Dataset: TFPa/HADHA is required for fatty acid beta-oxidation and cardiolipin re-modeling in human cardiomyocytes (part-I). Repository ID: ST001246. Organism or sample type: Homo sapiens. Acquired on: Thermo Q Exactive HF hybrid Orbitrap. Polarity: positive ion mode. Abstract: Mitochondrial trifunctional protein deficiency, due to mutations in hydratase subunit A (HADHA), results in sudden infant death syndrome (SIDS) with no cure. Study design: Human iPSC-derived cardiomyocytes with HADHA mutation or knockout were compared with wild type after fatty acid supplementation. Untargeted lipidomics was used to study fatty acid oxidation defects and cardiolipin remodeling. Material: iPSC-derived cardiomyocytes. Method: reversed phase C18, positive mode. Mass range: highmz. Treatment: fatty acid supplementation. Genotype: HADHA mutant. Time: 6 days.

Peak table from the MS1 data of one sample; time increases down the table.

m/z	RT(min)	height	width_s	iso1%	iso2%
1551.8999	9.28	5.4e4	3	-	-
1697.8310	9.28	4.4e4	6	94	-
1633.8539	9.29	1.8e5	6	102	-
1590.9052	9.29	1.6e5	7	-	-
1469.1858	9.29	1.4e5	2	-	-
1470.1234	9.29	1.2e5	2	-	-
1452.2030	9.29	1.2e5	2	-	-
1668.4578	9.29	1.1e5	3	-	-
1579.4085	9.29	1.1e5	6	39	54
1569.8817	9.29	1.0e5	4	-	-
1528.9407	9.29	9.7e4	4	68	-
1748.3559	9.29	9.4e4	3	152	101
1607.3816	9.29	9.2e4	6	-	-
1580.9095	9.29	8.7e4	7	-	-
1605.3759	9.29	8.6e4	4	116	-
1553.9039	9.29	8.4e4	1	-	-
1663.8807	9.29	8.2e4	7	-	-
1571.8829	9.29	8.1e4	5	-	-
1586.3957	9.29	8.0e4	4	71	-
1527.9187	9.29	7.9e4	5	-	-
1475.1441	9.29	7.4e4	2	-	-
1529.4454	9.29	7.2e4	4	92	-
1643.8816	9.29	6.9e4	10	-	-
1511.4716	9.29	6.7e4	2	-	-
1566.9049	9.29	6.7e4	7	-	-
1616.3773	9.29	6.6e4	2	160	-
1535.4125	9.29	6.5e4	3	-	-
1474.1904	9.29	6.2e4	3	-	-
1431.0045	9.29	5.5e4	2	-	-
1632.3752	9.29	5.3e4	2	123	-
1537.4233	9.29	5.3e4	5	164	-
1751.7694	9.29	5.2e4	5	83	-
1584.8737	9.29	5.2e4	1	-	-
1596.3894	9.29	5.1e4	5	-	-
1471.2367	9.29	5.0e4	1	-	-
1627.8408	9.29	4.9e4	2	64	-
1645.8816	9.29	4.6e4	5	139	-
1624.3700	9.29	4.6e4	5	-	-
1611.8650	9.29	4.4e4	3	-	-
1659.3593	9.29	4.1e4	3	-	-
1585.3830	9.29	3.9e4	1	-	-
1654.8484	9.29	3.8e4	8	158	-
1435.9680	9.29	3.6e4	2	52	-
1550.4251	9.29	3.6e4	4	-	-
1571.4161	9.29	3.3e4	9	-	-
1683.8579	9.29	3.2e4	6	-	-
1674.3486	9.29	3.1e4	2	-	-
1660.8770	9.29	1.6e5	9	91	-
1589.4087	9.29	1.5e5	5	96	-
1452.1572	9.29	1.5e5	2	-	-
1615.8979	9.29	1.4e5	3	75	85
1665.4573	9.29	1.3e5	3	128	-
1586.9241	9.29	1.3e5	7	49	73
1452.0891	9.29	1.2e5	2	106	-
1556.9160	9.29	8.6e4	2	103	-
1658.8609	9.29	8.3e4	7	-	-
1620.3902	9.29	8.2e4	6	-	-
1677.8467	9.29	7.1e4	3	101	-
1558.9178	9.29	6.9e4	2	-	-
1575.3926	9.29	6.4e4	2	-	-
1562.4284	9.29	6.2e4	7	-	-
1568.4139	9.29	5.8e4	4	97	-
1602.3902	9.29	5.3e4	1	-	-
1664.3326	9.29	5.2e4	1	121	-
1648.8717	9.29	5.2e4	7	106	-
1754.7839	9.29	4.9e4	1	-	-
1645.3684	9.29	4.8e4	6	80	-
1539.4318	9.29	4.7e4	4	147	-
1542.9484	9.29	4.5e4	8	-	-
1559.4183	9.29	4.4e4	5	-	-
1413.9731	9.29	4.4e4	3	113	-
1676.3415	9.29	4.2e4	1	-	-
1638.3705	9.29	3.5e4	5	279	-
1657.8543	9.29	4.6e4	7	-	-
1540.9420	9.29	4.4e4	5	113	-
1749.7797	9.29	3.8e4	1	-	-
1552.4095	9.29	3.7e4	3	-	-
1690.3468	9.29	3.5e4	2	-	-
1510.4718	9.30	2.2e5	5	-	-
1532.4544	9.30	2.2e5	5	-	-
1521.4651	9.30	2.2e5	6	-	-
1561.9334	9.30	1.3e5	6	25	-
1637.8692	9.30	1.3e5	5	78	57
1591.4120	9.30	1.2e5	4	-	-
1669.4544	9.30	1.1e5	2	48	-
1469.1247	9.30	1.1e5	2	-	-
1528.4393	9.30	9.6e4	6	-	-
1618.3853	9.30	8.3e4	7	152	-
1664.4573	9.30	7.4e4	3	-	-
1720.8348	9.30	7.3e4	7	-	-
1595.8942	9.30	7.2e4	7	114	109
1691.8145	9.30	6.1e4	9	140	-
1635.3611	9.30	6.0e4	5	114	-
1652.8474	9.30	5.9e4	3	-	-
1703.8396	9.30	5.7e4	2	81	97
1623.8715	9.30	5.1e4	3	-	-
1673.8356	9.30	4.9e4	3	-	-
1622.9023	9.30	4.8e4	1	-	-
1582.3873	9.30	4.7e4	2	109	-
1432.0032	9.30	4.6e4	2	-	-
1599.4072	9.30	4.1e4	4	111	-
1614.3664	9.30	3.9e4	2	147	-
1644.3727	9.30	3.7e4	4	199	-
1711.8283	9.30	3.6e4	2	-	-
1682.8549	9.30	3.3e4	5	-	-
1751.3618	9.30	3.3e4	2	-	-
1531.9535	9.30	2.6e5	6	49	-
1559.9248	9.30	1.3e5	6	153	-
1510.9746	9.30	1.2e5	6	-	-
1662.8770	9.30	1.2e5	7	-	-
1619.3889	9.30	9.6e4	7	-	-
1588.4041	9.30	6.2e4	2	-	-
1649.3681	9.30	5.9e4	6	-	-
1615.3885	9.30	5.3e4	3	-	-
1677.3463	9.30	5.1e4	4	85	-
1610.3869	9.30	4.9e4	5	-	-
1658.3660	9.30	4.1e4	3	-	-
1629.8446	9.30	4.0e4	2	-	-
1670.8923	9.30	3.8e4	6	-	-
1715.8128	9.30	3.6e4	5	-	-
1630.3837	9.30	3.3e4	5	-	-
1641.3747	9.30	3.1e4	2	107	-
1701.8428	9.31	6.1e4	4	-	-
1567.9056	9.31	4.4e4	4	-	-
1650.8562	9.31	3.1e4	2	-	-
1592.4196	9.32	4.9e4	4	-	-
1527.9311	9.32	4.4e4	2	-	-
1533.4667	9.32	1.2e5	5	66	-
1522.4778	9.32	1.0e5	5	-	-
1591.9097	9.32	8.0e4	3	-	-
1599.8978	9.32	6.8e4	6	63	-
1641.9049	9.32	6.4e4	1	-	-
1574.4381	9.32	6.2e4	5	-	-
1632.3971	9.32	5.2e4	6	64	-
1690.8627	9.32	5.0e4	3	-	-
1676.8437	9.32	4.9e4	4	-	-
1716.8227	9.32	4.5e4	3	157	-
1681.8525	9.32	3.8e4	1	-	-
1541.4451	9.32	3.8e4	4	65	67
1667.8759	9.32	3.7e4	2	-	-
1569.4188	9.32	3.5e4	6	-	-
1660.3680	9.32	3.4e4	5	145	-
1679.8329	9.32	3.2e4	5	-	-
1736.8074	9.32	3.1e4	5	-	-
1530.9490	9.32	2.1e5	5	151	-
1601.9158	9.32	1.9e5	7	144	-
1659.8712	9.32	1.1e5	9	-	-
1544.4619	9.32	9.1e4	4	-	-
1573.9313	9.32	7.8e4	4	-	-
1603.4174	9.32	6.2e4	5	-	-
1778.7911	9.32	5.8e4	5	-	-
1653.8503	9.32	5.0e4	2	-	-
1722.8286	9.32	4.1e4	7	-	-
1601.4040	9.32	3.9e4	3	-	-
1746.8419	9.32	3.8e4	4	-	-
1611.9342	9.32	3.4e4	3	95	-
1687.3478	9.32	3.3e4	6	-	-
1627.3785	9.32	3.2e4	5	101	-
1546.9527	9.34	7.6e4	2	-	-
1631.3918	9.34	4.8e4	6	-	-
1605.9232	9.34	4.8e4	5	-	-
1779.7911	9.34	4.0e4	6	81	-
1574.9323	9.34	3.6e4	3	-	-
1719.8348	9.34	8.9e4	6	-	-
1573.4373	9.34	7.2e4	4	-	-
1777.7900	9.34	5.4e4	6	-	-
1686.8957	9.34	5.2e4	10	-	-
1728.8491	9.34	3.1e4	6	-	-
1439.9956	9.35	7.0e4	7	-	-
1775.7823	9.35	4.4e4	4	97	-
1572.9233	9.35	3.3e4	1	-	-
1835.7479	9.35	3.2e4	4	84	82
1461.9792	9.35	6.3e4	6	-	-
1628.9267	9.35	5.0e4	4	-	-
1703.8584	9.35	4.2e4	6	-	-
1534.9668	9.35	3.2e4	3	-	-
1462.9825	9.37	5.7e4	6	52	-
1664.8906	9.37	4.1e4	4	-	-
1746.8595	9.37	3.3e4	6	-	-
1645.9048	9.37	3.2e4	3	-	-
1745.8551	9.39	3.3e4	9	-	-
1629.9418	9.42	5.2e4	8	-	-
1526.0102	9.43	2.9e5	7	-	-
1505.0330	9.43	2.4e5	8	-	-
1550.0005	9.43	7.7e4	6	-	-
1627.9388	9.43	5.3e4	5	-	-
1685.8977	9.43	3.6e4	5	-	-
1521.0529	9.43	2.6e5	7	-	-
1547.9946	9.43	1.7e5	6	-	-
1527.0143	9.43	2.7e5	7	-	-
1570.9810	9.43	1.2e5	6	52	16
1628.9421	9.43	6.7e4	7	-	-
1548.9987	9.44	1.6e5	5	-	-
1569.9778	9.44	1.3e5	6	-	-
1528.0186	9.44	1.3e5	7	36	-
1506.0349	9.44	1.2e5	7	35	9
1687.8938	9.44	4.4e4	13	-	-
1522.0578	9.44	2.1e5	7	45	16
1630.9416	9.44	3.4e4	5	-	-
1445.9412	9.45	5.3e4	6	-	-
